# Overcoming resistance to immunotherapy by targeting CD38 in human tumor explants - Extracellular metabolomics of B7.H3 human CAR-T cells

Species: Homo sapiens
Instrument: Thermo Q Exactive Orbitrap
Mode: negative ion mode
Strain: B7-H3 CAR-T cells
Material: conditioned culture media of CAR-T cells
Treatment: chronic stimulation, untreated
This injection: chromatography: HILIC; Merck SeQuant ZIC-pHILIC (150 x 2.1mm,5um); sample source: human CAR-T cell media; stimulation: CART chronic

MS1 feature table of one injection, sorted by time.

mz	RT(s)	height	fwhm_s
441.049	626	1.7e6	14
487.019	626	1.5e6	16
505.030	626	1.0e6	14
258.038	626	5.9e5	9
486.023	626	5.2e5	14
216.019	626	4.7e5	18
116.983	626	4.0e5	23
251.003	626	3.5e5	14
558.062	626	3.4e5	12
601.069	626	3.4e5	13
583.059	626	2.6e5	8
655.059	626	2.6e5	12
263.017	626	2.5e5	17
363.037	627	1.2e6	23
343.028	627	1.1e6	16
281.027	627	8.4e5	16
362.041	627	4.3e5	20
436.053	627	4.0e5	12
235.026	627	3.3e5	8
504.033	627	3.1e5	9
168.954	627	3.0e5	20
435.058	627	2.6e5	12
313.003	629	1.0e6	16
520.989	629	8.8e5	13
361.038	629	8.6e5	18
559.058	629	7.5e5	10
228.051	629	4.9e5	15
173.026	629	3.8e5	17
146.975	629	3.6e5	21
228.944	629	2.9e5	14
423.038	630	2.8e6	15
294.993	630	2.7e6	18
152.980	630	2.5e6	18
193.023	630	2.4e6	20
217.016	630	1.9e6	18
405.028	630	1.8e6	15
76.970	630	1.6e6	97
95.980	630	1.3e6	99
130.998	630	1.3e6	20
502.979	630	1.2e6	13
147.035	630	8.5e5	17
129.014	630	6.6e5	16
251.017	630	5.5e5	15
113.005	630	5.1e5	17
421.002	630	3.3e5	9
147.037	630	3.3e5	14
488.022	630	3.2e5	16
538.999	630	2.9e5	7
101.061	630	2.6e5	28
446.074	630	2.6e5	10
245.030	631	1.1e6	14
129.024	631	7.3e5	17
213.001	631	6.6e5	17
293.996	631	6.2e5	18
599.018	631	2.8e5	10
129.023	632	6.3e5	15
191.007	632	4.8e5	20
74.007	632	2.7e5	6
253.049	632	2.6e5	7
191.090	632	2.5e5	17
293.012	632	2.3e5	14
443.013	633	2.0e6	14
387.053	633	8.6e5	8
208.046	633	6.2e5	16
461.023	633	4.5e5	15
421.038	633	4.4e5	7
369.043	633	4.2e5	5
413.032	633	3.6e5	7
276.972	633	3.0e5	9
188.986	633	3.0e5	15
439.012	633	3.0e5	15
262.994	633	2.6e5	8
71.014	634	2.7e6	21
453.025	634	1.1e6	6
403.061	634	9.2e5	17
191.012	634	9.0e5	21
431.043	634	8.0e5	8
501.022	634	7.0e5	6
471.035	634	6.9e5	6
250.986	634	4.6e5	18
228.996	634	4.0e5	10
449.054	634	4.0e5	7
294.082	634	4.0e5	13
440.997	634	3.8e5	9
190.950	634	3.0e5	10
301.017	634	2.5e5	17
131.994	634	2.4e5	7
247.030	635	2.7e6	9
151.984	635	2.5e6	9
73.029	635	2.4e6	26
96.977	635	8.9e5	93
399.041	635	7.6e5	12
175.984	635	7.2e5	15
147.024	635	6.8e5	7
74.007	635	5.1e5	3
86.025	635	5.1e5	24
417.051	635	4.5e5	10
265.056	635	3.6e5	16
341.072	635	3.4e5	22
86.033	635	3.0e5	18
